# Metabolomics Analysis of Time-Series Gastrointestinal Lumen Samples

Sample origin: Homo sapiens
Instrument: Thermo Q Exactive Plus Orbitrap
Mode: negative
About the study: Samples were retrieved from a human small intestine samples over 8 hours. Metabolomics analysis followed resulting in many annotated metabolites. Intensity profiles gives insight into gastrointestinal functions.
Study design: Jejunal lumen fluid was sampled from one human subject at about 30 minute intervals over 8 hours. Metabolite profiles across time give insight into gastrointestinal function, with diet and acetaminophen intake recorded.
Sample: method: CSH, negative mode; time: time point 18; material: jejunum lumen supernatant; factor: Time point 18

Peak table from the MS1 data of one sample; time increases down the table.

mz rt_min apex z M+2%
434.9301 4.51 9.8e4 - -
201.0241 4.53 9.2e4 - -
885.5470 4.53 2.5e5 - -
212.0958 4.53 2.5e5 - -
886.5504 4.53 2.4e5 - -
196.0237 4.53 9.7e4 - -
156.9795 4.53 9.3e4 - -
500.9137 4.54 1.1e5 - -
382.9138 4.54 1.2e5 - -
212.0991 4.56 1.6e5 - -
364.8878 4.56 1.1e5 - -
284.9893 4.57 9.4e4 - -
215.0807 4.57 8.2e4 - -
135.0341 4.58 2.4e5 - -
815.5618 4.58 1.5e5 - -
276.9420 4.59 1.2e5 - -
300.9110 4.59 9.3e4 - -
211.2257 4.59 2.8e5 - -
814.5583 4.60 2.6e5 - -
486.8983 4.60 6.5e4 - -
279.2317 4.61 1.3e5 - -
838.5582 4.62 7.0e5 1 14
861.5477 4.62 3.6e5 1 -
139.0054 4.62 4.6e5 - -
370.2425 4.63 1.7e5 - -
445.3523 4.64 2.1e5 - -
447.2171 4.64 1.6e5 - -
197.0473 4.64 1.4e5 - -
214.0648 4.64 1.4e5 - -
484.3285 4.64 1.1e5 - -
299.9934 4.64 1.0e5 - -
559.3060 4.64 9.4e4 - -
288.9076 4.65 2.9e5 - -
116.9269 4.65 1.4e5 - -
353.3414 4.65 9.7e4 - -
268.9004 4.65 1.3e5 - -
374.8933 4.66 1.5e5 - -
212.1026 4.67 1.4e5 - -
414.8858 4.67 1.6e5 - -
775.5953 4.67 1.4e5 - -
201.0241 4.67 1.0e5 - -
209.0033 4.69 1.2e5 - -
284.9894 4.70 1.1e5 - -
391.3018 4.71 7.8e4 - -
840.5737 4.72 3.2e5 1 -
292.9449 4.74 1.4e5 - -
887.5646 4.74 1.2e5 1 -
846.6329 4.75 2.1e5 - -
135.0342 4.75 2.4e5 - -
269.2478 4.75 1.4e5 - -
484.3288 4.75 1.2e5 - -
353.3413 4.76 4.9e5 1 -
116.0238 4.77 9.8e4 - -
304.2085 4.77 7.8e4 - -
212.9259 4.77 3.5e5 - -
211.2266 4.77 2.8e5 - -
508.3477 4.77 2.1e5 - -
212.0994 4.77 1.7e5 - -
212.0515 4.78 2.6e5 - -
215.0810 4.78 1.0e5 - -
212.0133 4.79 5.5e5 - -
234.9196 4.80 3.6e5 - -
213.1330 4.80 1.5e5 - -
802.5570 4.80 1.2e5 - -
446.2219 4.80 1.2e5 - -
381.0080 4.80 1.0e5 - -
305.0221 4.81 2.3e5 - -
391.3022 4.81 6.8e4 - -
212.0958 4.81 2.6e5 - -
240.9446 4.82 9.7e4 - -
483.3258 4.83 3.4e5 - -
297.9964 4.83 2.0e5 - -
648.3692 4.83 1.2e5 - -
215.0809 4.83 6.9e4 - -
135.0343 4.84 2.3e5 - -
370.2428 4.84 1.7e5 - -
850.5594 4.84 1.7e5 - -
946.5761 4.84 1.2e5 - -
334.1056 4.84 1.1e5 - -
215.0668 4.84 6.3e4 - -
403.3567 4.85 1.4e5 - -
673.4156 4.85 1.1e5 - -
433.3338 4.87 5.8e5 - -
419.3183 4.87 3.7e5 - -
393.2942 4.87 1.9e5 - -
256.0819 4.87 1.7e5 - -
373.0091 4.87 1.5e5 - -
209.0656 4.87 1.1e5 - -
405.3026 4.87 6.4e4 - -
230.0478 4.88 3.1e5 - -
336.9085 4.88 1.5e5 - -
286.1105 4.88 1.3e5 - -
297.1520 4.88 1.3e5 - -
215.0808 4.88 6.3e4 - -
197.0473 4.88 2.1e5 - -
171.1376 4.88 1.9e5 - -
126.0907 4.88 1.1e5 - -
300.1252 4.88 6.4e4 - -
449.3108 4.89 6.6e5 1 -
344.1341 4.89 3.4e5 - -
166.0314 4.89 3.1e5 - -
316.1029 4.89 3.1e5 - -
764.5430 4.89 3.0e5 1 -
672.4135 4.89 2.2e5 - -
434.3368 4.89 2.2e5 - -
126.3433 4.89 8.9e4 - -
156.9794 4.89 7.1e4 - -
290.1750 4.89 6.6e4 - -
126.3457 4.89 6.3e4 - -
378.2747 4.90 4.3e5 - -
298.1289 4.90 3.6e5 - -
287.9932 4.90 1.6e5 - -
274.1802 4.90 1.6e5 - -
269.0873 4.90 1.6e5 - -
619.4597 4.90 1.4e5 - -
533.4045 4.90 1.1e5 - -
201.0241 4.90 6.5e4 - -
471.3826 4.90 1.7e5 - -
142.0394 4.90 1.3e5 - -
420.3215 4.90 1.2e5 - -
302.0873 4.90 1.1e5 - -
129.0541 4.90 7.1e4 - -
417.3208 4.90 6.7e4 - -
344.9290 4.91 1.2e5 - -
382.9139 4.91 1.1e5 - -
159.1012 4.91 1.1e5 - -
175.9516 4.91 6.8e4 - -
379.2669 4.91 6.5e4 - -
393.2829 4.92 2.1e5 - -
135.0343 4.92 2.0e5 - -
227.2005 4.92 1.5e5 - -
199.1692 4.92 1.5e5 - -
336.9630 4.92 1.1e5 - -
240.9444 4.92 9.7e4 - -
578.4142 4.92 6.3e4 - -
121.0279 4.92 1.2e5 - -
264.0157 4.92 1.0e5 - -
299.0051 4.93 1.8e5 - -
658.3977 4.93 1.0e5 - -
311.1675 4.93 3.2e5 - -
291.0065 4.93 1.9e5 - -
396.9293 4.93 1.7e5 - -
143.0196 4.93 1.3e5 - -
387.0249 4.93 1.1e5 - -
445.2199 4.94 4.2e5 1 43
325.1831 4.94 2.8e5 - -
477.3699 4.94 2.0e5 - -
501.4144 4.94 1.6e5 - -
196.0237 4.94 1.4e5 - -
446.3548 4.94 1.2e5 - -
334.1055 4.94 1.0e5 - -
440.9474 4.94 1.0e5 - -
140.9848 4.94 7.7e4 - -
214.0644 4.95 1.5e5 - -
115.9191 4.96 9.0e4 - -
286.9108 4.96 5.0e5 - -
288.9076 4.96 2.7e5 - -
310.9010 4.96 2.2e5 - -
639.4282 4.96 1.7e5 - -
297.9965 4.96 1.7e5 - -
287.9104 4.96 6.5e4 - -
212.1262 4.97 5.8e5 - -
915.5969 4.97 1.7e5 1 -
268.9002 4.97 1.2e5 - -
1228.7466 4.97 1.2e5 - -
300.9109 4.97 1.1e5 - -
212.0992 4.98 2.6e5 - -
358.9938 4.98 1.2e5 - -
156.9419 4.98 2.4e5 - -
276.9417 4.98 1.3e5 - -
138.0180 4.98 6.5e4 - -
155.9454 4.99 2.3e5 - -
233.9229 4.99 2.1e5 - -
146.0232 4.99 1.5e5 - -
209.9331 4.99 1.2e5 - -
212.0516 5.00 2.7e5 - -
211.2260 5.00 2.5e5 - -
242.9843 5.00 6.6e4 - -
262.0200 5.00 2.6e5 - -
471.3825 5.00 1.6e5 - -
148.1116 5.00 1.3e5 - -
568.4931 5.00 6.8e4 - -
214.0647 5.01 1.7e5 - -
172.9521 5.01 6.5e4 - -
143.1061 5.02 3.1e5 - -
391.3023 5.02 8.1e4 - -
863.5632 5.03 5.5e5 1 -
826.5594 5.03 5.4e5 1 -
922.5771 5.03 3.0e5 1 -
544.4485 5.03 2.5e5 - -
908.5623 5.03 1.6e5 - -
368.2458 5.03 5.4e5 - -
866.5896 5.03 4.9e5 1 -
469.2640 5.03 3.2e5 1 14
508.3477 5.03 2.6e5 1 -
332.2693 5.03 1.5e5 - -
409.2433 5.03 1.5e5 - -
734.5318 5.03 1.1e5 - -
211.0659 5.03 1.1e5 - -
816.5320 5.03 8.2e4 - -
405.2666 5.03 6.6e4 - -
215.0033 5.04 4.8e5 - -
137.0259 5.04 1.9e5 - -
135.0343 5.05 2.6e5 - -
297.9964 5.05 1.8e5 - -
212.0481 5.05 1.7e5 - -
215.0810 5.05 1.1e5 - -
439.2821 5.05 2.2e5 - -
394.2614 5.05 2.0e5 - -
265.1468 5.05 1.1e5 - -
373.3129 5.05 6.8e4 - -
212.0549 5.06 3.6e5 - -
213.0203 5.06 1.9e5 - -
220.0188 5.06 1.8e5 - -
913.5377 5.07 2.9e5 - -
923.4977 5.07 1.7e5 - -
817.5195 5.07 1.6e5 - -
186.1124 5.07 1.2e5 - -
282.2508 5.08 1.6e5 - -
256.0817 5.08 1.5e5 - -
212.1030 5.08 1.2e5 - -
135.0342 5.08 1.9e5 - -
533.4047 5.08 8.5e4 - -
139.0054 5.09 5.7e5 - -
316.1029 5.09 2.8e5 - -
187.6338 5.09 2.7e5 - -
749.8946 5.09 1.2e5 - -
126.0908 5.09 8.6e4 - -
464.3287 5.10 6.0e5 - -
1500.0701 5.10 2.3e5 1 -
197.0473 5.10 2.1e5 - -
577.4130 5.10 2.0e5 - -
284.2666 5.10 1.9e5 - -
269.2477 5.10 1.6e5 - -
434.3374 5.10 1.6e5 - -
269.0874 5.10 1.6e5 - -
187.6388 5.10 1.3e5 - -
702.5609 5.10 8.0e4 - -
187.3828 5.11 7.0e5 - -
187.3881 5.11 3.4e5 - -
256.2352 5.11 2.9e5 - -
898.5764 5.11 2.1e5 - -
508.3738 5.11 1.8e5 - -
383.1732 5.11 1.7e5 - -
159.1011 5.11 1.7e5 - -
288.0295 5.11 9.3e4 - -
1466.1143 5.11 8.5e4 - -
302.0874 5.11 7.1e4 - -
449.3107 5.11 6.0e5 1 -
802.5583 5.11 5.8e5 1 -
298.1288 5.11 3.7e5 - -
858.6004 5.11 2.8e5 - -
221.1534 5.11 9.0e4 - -
193.8990 5.11 7.2e4 - -
465.3244 5.11 7.1e4 - -
304.2109 5.12 2.8e5 - -
145.0854 5.12 9.4e4 - -
419.3184 5.13 2.9e5 - -
701.5568 5.13 2.4e5 - -
899.5804 5.13 1.7e5 - -
213.1349 5.13 1.6e5 - -
672.4138 5.13 1.5e5 - -
173.1167 5.13 7.9e4 - -
331.2661 5.13 6.5e5 1 -
857.5981 5.13 4.6e5 - -
423.4194 5.13 3.8e5 1 -
344.1343 5.13 3.6e5 - -
230.0478 5.13 2.1e5 - -
445.3525 5.14 3.1e5 1 -
155.9454 5.14 2.3e5 - -
463.3441 5.14 1.4e5 - -
368.2457 5.15 4.7e5 - -
393.2830 5.15 2.3e5 - -
287.9932 5.15 2.0e5 - -
226.0894 5.15 1.9e5 - -
157.0854 5.15 1.4e5 - -
156.9959 5.15 1.2e5 - -
135.0343 5.16 2.3e5 - -
137.0259 5.16 2.2e5 - -
218.0052 5.16 1.6e5 - -
172.9521 5.16 6.9e4 - -
142.0394 5.16 6.7e4 - -
156.9418 5.16 2.4e5 - -
405.2663 5.16 6.4e4 - -
484.3286 5.17 1.5e5 - -
470.2671 5.17 9.6e4 - -
202.9861 5.18 2.2e5 - -
394.2615 5.18 1.9e5 - -
409.2431 5.18 1.2e5 - -
778.5579 5.18 1.0e5 - -
336.9085 5.18 1.0e5 - -
215.0811 5.18 9.7e4 - -
215.0033 5.19 3.7e5 - -
137.0260 5.19 1.6e5 - -
218.9623 5.19 1.1e5 - -
212.0549 5.20 3.7e5 - -
288.9076 5.20 2.7e5 - -
292.8904 5.20 2.3e5 - -
233.9230 5.20 1.9e5 - -
201.0241 5.20 1.1e5 - -
287.9103 5.20 9.7e4 - -
366.9922 5.21 1.3e5 - -
486.8983 5.21 1.2e5 - -
210.9303 5.22 4.3e5 - -
297.9965 5.23 1.8e5 - -
116.9709 5.23 1.6e5 - -
472.2381 5.23 1.0e5 - -
286.9108 5.24 4.8e5 - -
445.2200 5.24 3.8e5 - -
325.1831 5.24 2.5e5 - -
447.2168 5.24 2.0e5 - -
866.5900 5.24 1.2e5 - -
268.9002 5.24 1.1e5 - -
196.0236 5.24 1.0e5 - -
441.2788 5.24 6.3e4 - -
508.3478 5.24 2.8e5 - -
311.1675 5.24 2.2e5 - -
439.2819 5.24 2.0e5 - -
212.1024 5.24 1.5e5 - -
137.0258 5.25 1.5e5 - -
211.2226 5.25 1.5e5 - -
829.5782 5.25 1.2e5 - -
235.9723 5.25 1.1e5 - -
215.0808 5.25 1.0e5 - -
116.0238 5.25 1.0e5 - -
420.3216 5.25 6.2e4 - -
804.5743 5.26 2.1e5 - -
215.0086 5.26 1.4e5 - -
294.1783 5.26 1.0e5 - -
220.0189 5.26 1.9e5 - -
370.2425 5.26 1.9e5 - -
924.5925 5.26 1.5e5 1 -
213.1321 5.26 1.3e5 - -
391.3017 5.26 7.1e4 - -
423.4195 5.27 1.7e5 - -
434.3370 5.27 6.3e4 - -
828.5743 5.28 2.1e5 - -
382.9139 5.28 9.8e4 - -
284.9897 5.29 9.7e4 - -
240.9445 5.29 1.0e5 - -
332.2694 5.30 9.5e4 - -
175.9516 5.31 1.1e5 - -
370.8675 5.31 1.2e5 - -
292.9447 5.31 1.2e5 - -
213.0194 5.32 1.6e5 - -
414.8858 5.32 1.3e5 - -
358.9935 5.32 1.1e5 - -
213.0148 5.32 6.5e4 - -
209.9334 5.33 1.0e5 - -
868.6064 5.34 1.8e5 - -
373.0091 5.34 1.6e5 - -
489.3935 5.34 1.3e5 - -
830.5891 5.34 1.2e5 - -
374.8933 5.34 1.2e5 - -
297.1520 5.34 1.1e5 - -
310.9010 5.34 1.9e5 - -
558.4641 5.34 1.6e5 - -
212.0379 5.34 7.8e4 - -
212.0454 5.35 1.3e5 - -
381.0080 5.35 1.1e5 - -
336.9087 5.36 1.3e5 - -
146.9644 5.36 9.4e4 - -
316.9227 5.36 8.7e4 - -
116.9269 5.36 1.3e5 - -
382.9142 5.37 1.1e5 - -
212.9265 5.37 3.7e5 - -
211.2262 5.37 2.7e5 - -
135.0342 5.37 2.5e5 - -
212.0516 5.37 2.0e5 - -
344.9292 5.37 1.2e5 - -
115.9191 5.37 1.2e5 - -
291.0065 5.38 2.1e5 - -
234.9197 5.38 2.8e5 - -
381.3727 5.38 2.0e5 - -
396.9294 5.38 1.6e5 - -
156.9795 5.38 1.0e5 - -
404.8959 5.38 9.9e4 - -
284.9895 5.38 9.8e4 - -
209.0034 5.39 1.4e5 - -
212.0483 5.39 1.7e5 - -
330.9990 5.39 1.0e5 - -
213.1330 5.40 1.5e5 - -
215.0809 5.40 9.1e4 - -
143.0196 5.43 9.9e4 - -
254.9600 5.43 2.1e5 - -
300.9112 5.43 1.3e5 - -
358.9448 5.43 1.3e5 - -
426.9320 5.43 1.0e5 - -
212.0959 5.44 3.0e5 - -
116.0238 5.44 9.9e4 - -
276.9419 5.45 9.4e4 - -
116.9709 5.46 1.8e5 - -
213.0220 5.47 1.5e5 - -
214.0648 5.47 1.5e5 - -
892.6064 5.47 1.1e5 - -
496.8882 5.47 9.1e4 - -
212.0550 5.48 3.6e5 - -
171.1376 5.48 1.6e5 - -
336.9629 5.48 1.0e5 - -
305.0221 5.49 2.3e5 - -
